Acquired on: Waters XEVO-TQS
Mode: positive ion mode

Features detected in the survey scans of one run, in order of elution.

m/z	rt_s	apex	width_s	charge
753.608	489	1.2e7	68	-
753.736	489	1.2e7	94	-
149.592	491	1.1e7	8	-
161.625	491	1.1e7	76	-
268.257	491	9.0e6	8	-
145.048	491	8.6e6	10	-
144.984	491	8.5e6	18	-
621.502	492	1.0e7	58	-
139.671	493	1.0e7	11	-
710.469	493	9.9e6	37	-
709.509	493	8.9e6	15	-
252.832	494	9.3e6	13	-
252.896	494	8.7e6	39	-
253.024	494	7.8e6	25	-
609.789	495	7.5e6	8	-
445.680	496	1.1e7	70	-
240.479	496	8.6e6	5	-
252.576	496	8.6e6	11	-
446.064	497	1.2e7	121	-
709.573	497	1.2e7	109	-
534.455	498	1.0e7	66	-
180.698	498	9.6e6	34	-
533.495	498	8.2e6	10	-
446.192	500	1.2e7	99	-
760.329	500	1.1e7	12	-
754.376	500	1.1e7	56	-
250.912	500	9.1e6	39	-
490.355	501	1.2e7	76	-
252.768	501	9.5e6	26	-
388.395	501	8.3e6	25	-
798.284	501	7.6e6	7	-
150.296	502	1.2e7	56	-
401.708	503	1.2e7	25	-
145.048	503	9.8e6	6	-
622.526	503	9.5e6	23	-
145.112	503	9.3e6	8	-
250.528	503	8.2e6	8	-
798.348	504	7.5e6	13	-
754.312	505	1.2e7	74	-
666.433	505	9.9e6	44	-
609.725	505	8.1e6	6	-
139.735	506	8.6e6	6	-
144.984	506	8.0e6	11	-
144.920	507	1.1e7	43	-
445.552	507	9.7e6	13	-
446.128	508	1.2e7	133	-
402.348	508	1.0e7	52	-
144.664	508	8.3e6	12	-
250.976	510	8.8e6	26	-
387.691	510	8.3e6	20	-
489.587	511	1.2e7	123	-
489.523	511	1.0e7	54	-
446.320	511	8.8e6	7	-
578.554	511	8.1e6	8	-
252.832	512	9.0e6	15	-
798.412	512	8.6e6	19	-
387.755	513	9.3e6	17	-
797.708	513	8.5e6	10	-
609.597	513	7.2e6	7	-
753.544	514	1.0e7	42	-
325.926	514	9.0e6	7	-
401.644	514	8.1e6	10	-
578.490	516	1.0e7	36	-
240.479	516	8.6e6	12	-
562.105	516	7.6e6	11	-
752.072	519	8.7e6	14	-
533.495	520	9.5e6	37	-
252.768	520	9.3e6	20	-
252.960	520	8.1e6	13	-
489.651	521	1.2e7	142	-
180.634	521	8.5e6	25	-
540.151	521	8.5e6	8	-
798.092	522	1.2e7	41	-
754.248	523	1.2e7	110	-
760.329	523	7.6e6	11	-
798.156	524	1.0e7	48	-
686.019	524	8.6e6	11	-
446.320	524	8.3e6	28	-
683.267	524	8.3e6	6	-
750.216	524	7.9e6	5	-
161.497	524	7.5e6	20	-
797.772	525	8.9e6	41	-
609.533	525	7.5e6	10	-
622.398	526	1.1e7	87	-
798.028	526	1.1e7	52	-
797.836	526	9.8e6	43	-
798.348	526	8.7e6	15	-
797.644	526	8.5e6	21	-
609.981	526	7.8e6	5	-
797.708	527	8.1e6	21	-
445.744	528	1.2e7	99	-
609.853	528	1.0e7	15	-
457.585	528	9.6e6	11	-
325.926	528	9.2e6	10	-
490.419	528	9.0e6	31	-
609.661	528	8.2e6	11	-
797.964	529	9.5e6	36	-
798.284	530	9.5e6	22	-
797.900	531	9.9e6	46	-
240.479	531	8.6e6	7	-
754.504	531	8.0e6	26	-
178.458	532	1.2e7	30	-
445.936	532	1.2e7	94	-
144.856	532	9.5e6	13	-
181.146	532	9.3e6	21	-
161.561	532	8.6e6	11	-
709.509	532	8.6e6	33	-
609.789	533	8.6e6	6	-
445.552	534	8.2e6	10	-
622.462	536	1.1e7	73	-
754.440	536	1.0e7	28	-
250.528	536	8.5e6	15	-
144.728	540	8.2e6	34	-
445.872	541	1.2e7	103	-
180.762	541	1.0e7	26	-
325.926	542	1.0e7	10	-
250.848	542	9.2e6	5	-
252.704	543	1.0e7	26	-
326.054	544	1.0e7	28	-
180.634	545	9.2e6	7	-
750.216	547	9.6e6	15	-
325.990	548	1.1e7	24	-
612.221	550	1.1e7	7	-
752.008	550	1.1e7	53	-
250.912	552	1.2e7	15	-
612.157	552	1.1e7	7	-
751.176	582	1.2e7	5	-
612.989	601	1.2e7	15	-
267.745	605	1.2e7	7	-
750.408	624	1.2e7	8	-
460.273	631	1.2e7	6	-
537.143	633	1.2e7	7	-
751.048	636	1.2e7	7	-
570.490	637	1.2e7	15	-
460.145	640	1.2e7	14	-
569.850	654	1.2e7	7	-
459.953	655	1.2e7	15	-
401.772	655	1.2e7	16	-
459.953	666	1.2e7	6	-
537.655	666	1.2e7	11	-
331.431	670	1.2e7	21	-
537.975	671	1.2e7	6	-
537.335	673	1.2e7	15	-
90.771	687	1.2e7	11	-
537.591	688	1.2e7	7	-
516.533	691	1.2e7	10	-
537.463	692	1.2e7	6	-
537.847	694	1.2e7	29	-
687.107	694	1.2e7	16	-
750.408	696	1.2e7	11	-
90.899	697	1.2e7	16	-
612.989	697	1.2e7	12	-
90.835	701	1.2e7	19	-
537.655	703	1.2e7	29	-
751.048	703	1.2e7	8	-
537.207	703	1.2e7	6	-
537.335	706	1.2e7	15	-
750.408	706	1.1e7	7	-
760.521	707	1.2e7	18	-
833.935	707	1.2e7	7	-
760.649	707	1.2e7	15	-
460.081	709	1.2e7	7	-
537.911	710	1.2e7	13	-
537.975	712	1.2e7	17	-
90.771	714	1.2e7	12	-
460.401	716	1.2e7	5	-
612.669	721	1.2e7	6	-
687.043	721	1.1e7	6	-
831.247	724	1.2e7	14	-
90.899	726	1.1e7	8	-
757.193	727	1.2e7	5	-
334.759	728	1.2e7	17	-
362.665	729	1.1e7	5	-
760.713	732	1.2e7	5	-
760.585	732	1.1e7	15	-
612.477	733	1.2e7	7	-
516.533	734	1.2e7	36	-
687.043	736	1.0e7	7	-
268.449	737	1.1e7	22	-
90.835	740	1.1e7	7	-
760.521	744	1.2e7	21	-
91.027	747	1.2e7	12	-
91.155	747	1.1e7	12	-
537.015	748	1.1e7	10	-
537.079	750	1.2e7	16	-
267.745	756	1.2e7	47	-
834.127	757	1.2e7	13	-
569.914	760	1.2e7	28	-
91.027	760	1.2e7	10	-
570.554	762	1.1e7	13	-
91.155	763	1.1e7	7	-
536.951	765	1.2e7	16	-
760.905	766	1.2e7	18	-
750.920	772	1.2e7	20	-
760.969	772	1.1e7	7	-
90.963	773	1.2e7	47	-
750.664	774	1.1e7	7	-
91.027	776	1.1e7	13	-
569.914	778	1.2e7	15	-
612.349	780	1.1e7	8	-
